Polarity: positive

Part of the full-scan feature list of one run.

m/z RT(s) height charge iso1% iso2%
259.506 2602 8.0e3 - - -
376.042 2604 3.9e4 - - -
477.293 2606 8.4e3 - - -
780.563 2607 2.1e4 - - -
778.428 2607 1.0e4 - - -
781.514 2607 7.2e3 - - -
376.031 2609 2.1e4 - - -
394.323 2609 1.0e4 - - -
780.577 2609 8.6e3 - - -
477.317 2609 7.4e3 - - -
786.602 2611 3.4e4 1 58 -
188.019 2611 1.5e4 - - -
937.614 2611 1.5e4 - - -
778.600 2611 1.4e4 - - -
259.517 2611 9.9e3 - - -
775.567 2611 9.2e3 - - -
810.381 2611 8.5e3 - - -
615.473 2611 6.2e3 - - -
389.264 2613 3.9e4 2 56 -
389.761 2613 2.1e4 - - -
1495.706 2613 1.4e4 - - -
389.780 2613 1.4e4 - - -
776.505 2613 1.0e4 - - -
613.513 2613 1.0e4 - - -
389.253 2613 9.6e3 - - -
259.508 2613 8.2e3 - - -
732.527 2613 7.5e3 - - -
619.436 2614 2.1e4 - - -
778.460 2614 2.0e4 - - -
1120.730 2614 1.9e4 - - -
306.742 2614 1.8e4 - - -
382.029 2614 1.7e4 - - -
389.251 2614 1.4e4 - - -
621.272 2614 1.2e4 - - -
595.473 2614 1.2e4 - - -
776.557 2614 1.1e4 - - -
757.559 2614 8.7e3 - - -
1102.647 2614 7.7e3 - - -
778.586 2616 2.4e4 - - -
957.627 2616 2.1e4 - - -
975.546 2616 1.9e4 - - -
954.663 2616 1.6e4 1 77 -
778.623 2616 9.1e3 - - -
770.571 2616 8.7e3 - - -
779.480 2618 4.2e4 - - -
654.510 2618 4.1e4 - - -
613.466 2618 3.7e4 - - -
780.512 2618 3.1e4 - - -
1386.814 2618 2.3e4 1 71 -
376.031 2618 2.2e4 - - -
378.028 2618 1.9e4 - - -
959.573 2618 1.6e4 - - -
249.206 2618 1.4e4 - - -
609.301 2618 1.2e4 - - -
489.275 2618 1.0e4 - - -
714.522 2618 9.3e3 - - -
610.268 2618 9.1e3 - - -
778.630 2618 8.6e3 - - -
235.182 2620 1.8e4 - - -
142.097 2620 1.7e4 - - -
843.456 2620 1.4e4 - - -
940.600 2620 1.3e4 - - -
1021.542 2620 9.4e3 - - -
488.260 2620 8.0e3 - - -
335.258 2621 1.5e4 - - -
1279.710 2621 1.3e4 - - -
948.574 2621 8.4e3 - - -
779.602 2621 7.4e3 - - -
477.296 2621 6.2e3 - - -
477.311 2623 1.6e4 - - -
306.745 2623 1.4e4 - - -
976.550 2623 9.0e3 - - -
775.473 2623 8.3e3 - - -
389.753 2623 7.4e3 - - -
143.118 2623 6.9e3 - - -
378.041 2625 2.5e4 - - -
655.513 2625 2.2e4 - - -
488.773 2625 2.1e4 - - -
1091.831 2625 6.1e3 - - -
378.045 2625 6.1e3 - - -
142.097 2627 1.7e4 - - -
1278.707 2627 1.4e4 - - -
732.568 2627 6.5e3 - - -
777.528 2627 5.7e3 - - -
613.513 2628 5.6e3 - - -
280.248 2630 6.2e3 - - -
643.588 2632 1.5e4 - - -
853.476 2633 1.1e4 - - -
376.044 2635 3.1e4 - - -
376.023 2635 4.4e3 - - -
381.036 2637 2.2e4 - - -
142.097 2637 1.8e4 - - -
775.553 2637 1.3e4 - - -
389.260 2640 2.7e4 - - -
394.316 2640 1.2e4 - - -
408.746 2640 1.0e4 - - -
540.600 2640 5.4e3 - - -
236.184 2642 4.4e4 - - -
752.523 2642 3.1e4 - - -
955.595 2642 1.6e4 - - -
394.311 2642 1.5e4 - - -
782.554 2642 1.2e4 - - -
617.514 2642 1.1e4 - - -
614.506 2644 5.7e3 - - -
955.666 2644 4.2e3 - - -
794.534 2646 1.7e4 - - -
732.569 2646 6.8e3 - - -
878.042 2646 6.4e3 - - -
380.026 2646 5.2e3 - - -
389.271 2647 4.1e4 - - -
775.521 2647 1.7e4 - - -
780.562 2647 1.6e4 - - -
389.278 2647 1.2e4 - - -
188.019 2647 1.1e4 - - -
306.745 2647 4.5e3 - - -
784.576 2649 8.8e3 - - -
142.097 2653 1.7e4 - - -
394.330 2653 9.9e3 - - -
757.558 2653 8.9e3 - - -
976.549 2653 8.1e3 - - -
143.118 2653 8.0e3 - - -
700.491 2654 8.9e3 - - -
1021.543 2654 6.3e3 - - -
779.480 2656 1.5e4 - - -
378.029 2656 1.4e4 - - -
1279.207 2658 1.2e4 - - -
714.482 2658 1.0e4 - - -
394.324 2658 6.9e3 - - -
610.269 2658 5.9e3 - - -
949.078 2658 5.0e3 - - -
753.526 2660 1.2e4 - - -
249.206 2660 1.1e4 - - -
776.525 2660 8.5e3 - - -
621.271 2660 8.2e3 - - -
954.523 2660 8.1e3 - - -
1123.719 2660 6.1e3 - - -
480.283 2662 8.2e3 - - -
391.285 2662 5.7e3 - - -
727.362 2662 4.9e3 - - -
609.310 2663 5.3e3 - - -
958.647 2665 9.8e3 - - -
786.586 2665 4.7e3 - - -
304.641 2667 9.5e3 - - -
143.118 2667 6.9e3 - - -
775.553 2667 6.5e3 - - -
236.184 2670 3.5e4 - - -
612.208 2670 7.1e3 - - -
732.529 2670 5.5e3 - - -
394.315 2672 7.7e3 - - -
614.469 2674 6.1e3 - - -
540.934 2674 6.0e3 - - -
715.486 2674 5.3e3 - - -
378.047 2674 5.0e3 - - -
623.379 2676 1.0e4 - - -
602.428 2676 9.9e3 - - -
658.416 2678 2.1e4 - - -
382.029 2678 1.1e4 - - -
954.640 2679 1.5e4 - - -
810.433 2679 9.6e3 - - -
280.248 2679 8.7e3 - - -
480.283 2679 8.5e3 - - -
1118.658 2679 5.9e3 - - -
188.019 2683 7.6e3 - - -
540.955 2683 7.2e3 - - -
224.185 2683 3.3e3 - - -
389.272 2685 1.8e4 - - -
719.541 2685 1.7e4 - - -
142.097 2685 1.4e4 - - -
389.263 2685 1.1e4 - - -
327.271 2685 7.3e3 - - -
955.596 2687 8.6e3 - - -
223.441 2687 6.2e3 - - -
394.318 2688 8.4e3 - - -
810.880 2690 1.1e4 - - -
655.513 2690 6.5e3 - - -
389.264 2692 1.1e4 - - -
236.184 2694 3.6e4 - - -
380.023 2694 4.5e3 - - -
304.637 2697 5.3e3 - - -
377.046 2697 4.5e3 - - -
522.355 2699 4.2e4 1 24 -
762.492 2699 2.5e4 1 43 -
636.424 2699 8.5e3 - - -
610.267 2699 6.6e3 - - -
391.285 2699 6.5e3 - - -
954.525 2699 5.9e3 - - -
614.468 2699 4.3e3 - - -
1386.808 2701 4.9e3 - - -
782.553 2703 6.6e3 - - -
541.615 2705 9.1e3 - - -
714.524 2705 5.7e3 - - -
938.621 2705 3.9e3 - - -
236.184 2706 4.1e4 - - -
143.118 2706 8.3e3 - - -
188.019 2706 7.7e3 - - -
552.428 2706 7.2e3 - - -
485.287 2708 1.4e4 - - -
775.521 2708 5.5e3 - - -
811.437 2708 5.1e3 - - -
394.320 2710 7.9e3 - - -
